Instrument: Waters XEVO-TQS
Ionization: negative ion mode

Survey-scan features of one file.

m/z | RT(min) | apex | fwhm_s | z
820.145 | 4.76 | 4.8e6 | 18 | -
410.485 | 4.76 | 4.6e6 | 21 | -
426.745 | 4.76 | 4.6e6 | 21 | -
508.808 | 4.76 | 4.5e6 | 24 | -
427.065 | 4.76 | 4.5e6 | 13 | -
492.678 | 4.76 | 4.4e6 | 21 | -
410.421 | 4.76 | 4.3e6 | 13 | -
426.489 | 4.76 | 4.0e6 | 13 | -
508.937 | 4.76 | 3.7e6 | 13 | -
509.129 | 4.76 | 3.6e6 | 24 | -
410.869 | 4.76 | 3.5e6 | 26 | -
344.486 | 4.81 | 5.4e6 | 11 | -
426.617 | 4.81 | 5.2e6 | 13 | -
344.678 | 4.81 | 4.8e6 | 11 | -
345.062 | 4.81 | 4.1e6 | 16 | -
344.934 | 4.81 | 4.1e6 | 18 | -
410.677 | 4.81 | 3.6e6 | 26 | -
345.190 | 4.85 | 4.9e6 | 18 | -
178.806 | 4.89 | 5.7e6 | 32 | -
450.430 | 4.89 | 3.4e6 | 21 | -
365.035 | 4.89 | 3.1e6 | 11 | -
325.409 | 4.94 | 3.8e6 | 61 | -
299.034 | 4.94 | 3.7e6 | 40 | -
311.390 | 4.94 | 3.6e6 | 137 | -
298.906 | 4.94 | 3.5e6 | 18 | -
150.829 | 4.94 | 2.9e6 | 108 | -
298.778 | 4.94 | 2.7e6 | 32 | -
338.725 | 4.94 | 2.6e6 | 121 | -
123.811 | 4.98 | 1.1e7 | 84 | -
123.875 | 4.98 | 9.2e6 | 55 | -
178.998 | 4.98 | 6.3e6 | 29 | -
178.870 | 4.98 | 6.2e6 | 40 | -
179.126 | 4.98 | 5.5e6 | 58 | -
179.190 | 4.98 | 5.2e6 | 26 | -
178.678 | 4.98 | 5.2e6 | 26 | -
178.934 | 4.98 | 4.9e6 | 76 | -
200.637 | 4.98 | 4.0e6 | 61 | -
477.955 | 4.98 | 2.8e6 | 40 | -
150.701 | 4.98 | 2.7e6 | 111 | -
282.838 | 5.03 | 1.0e7 | 119 | -
125.668 | 5.03 | 5.8e6 | 116 | -
200.829 | 5.03 | 5.7e6 | 42 | -
282.646 | 5.03 | 5.2e6 | 116 | -
200.701 | 5.03 | 5.1e6 | 26 | -
254.670 | 5.03 | 4.8e6 | 113 | -
201.150 | 5.03 | 4.7e6 | 58 | -
178.550 | 5.03 | 4.0e6 | 24 | -
58.442 | 5.03 | 4.0e6 | 174 | -
179.382 | 5.03 | 3.6e6 | 21 | -
298.586 | 5.03 | 3.5e6 | 34 | -
151.021 | 5.03 | 3.3e6 | 29 | -
178.486 | 5.03 | 2.8e6 | 21 | -
150.893 | 5.03 | 2.6e6 | 71 | -
284.310 | 5.03 | 2.0e6 | 29 | -
283.158 | 5.07 | 1.0e7 | 113 | -
282.966 | 5.07 | 8.9e6 | 119 | -
125.796 | 5.07 | 7.9e6 | 82 | -
125.732 | 5.07 | 7.4e6 | 45 | -
125.924 | 5.07 | 7.0e6 | 87 | -
125.604 | 5.07 | 5.6e6 | 53 | -
179.062 | 5.07 | 5.1e6 | 79 | -
201.278 | 5.07 | 5.0e6 | 61 | -
207.680 | 5.07 | 4.9e6 | 45 | -
147.051 | 5.07 | 4.3e6 | 16 | -
151.149 | 5.07 | 4.0e6 | 21 | -
179.318 | 5.07 | 4.0e6 | 76 | -
146.987 | 5.07 | 2.7e6 | 32 | -
299.162 | 5.07 | 2.6e6 | 21 | -
365.163 | 5.07 | 2.4e6 | 26 | -
254.990 | 5.11 | 8.8e6 | 105 | -
216.450 | 5.11 | 8.5e6 | 90 | -
255.246 | 5.11 | 8.4e6 | 119 | -
254.734 | 5.11 | 7.7e6 | 116 | -
283.542 | 5.11 | 6.7e6 | 103 | -
124.195 | 5.11 | 5.9e6 | 90 | -
179.254 | 5.11 | 4.7e6 | 34 | -
178.614 | 5.11 | 3.9e6 | 26 | -
283.926 | 5.11 | 2.7e6 | 34 | -
324.513 | 5.11 | 2.4e6 | 32 | -
255.630 | 5.11 | 2.3e6 | 21 | -
478.147 | 5.11 | 2.3e6 | 74 | -
254.926 | 5.16 | 8.3e6 | 119 | -
123.427 | 5.16 | 4.9e6 | 84 | -
204.351 | 5.16 | 2.5e6 | 34 | -
256.078 | 5.16 | 2.4e6 | 63 | -
477.891 | 5.16 | 2.2e6 | 26 | -
478.659 | 5.16 | 2.0e6 | 18 | -
205.375 | 5.20 | 1.1e7 | 113 | -
255.310 | 5.20 | 7.5e6 | 121 | -
123.683 | 5.20 | 7.5e6 | 55 | -
283.606 | 5.20 | 5.0e6 | 90 | -
303.323 | 5.20 | 4.8e6 | 26 | -
151.085 | 5.20 | 4.2e6 | 16 | -
294.297 | 5.20 | 4.2e6 | 32 | -
449.981 | 5.20 | 3.5e6 | 113 | -
296.218 | 5.20 | 3.2e6 | 18 | -
478.211 | 5.20 | 2.4e6 | 26 | -
256.398 | 5.20 | 2.3e6 | 74 | -
450.558 | 5.20 | 2.2e6 | 21 | -
124.003 | 5.25 | 9.5e6 | 150 | -
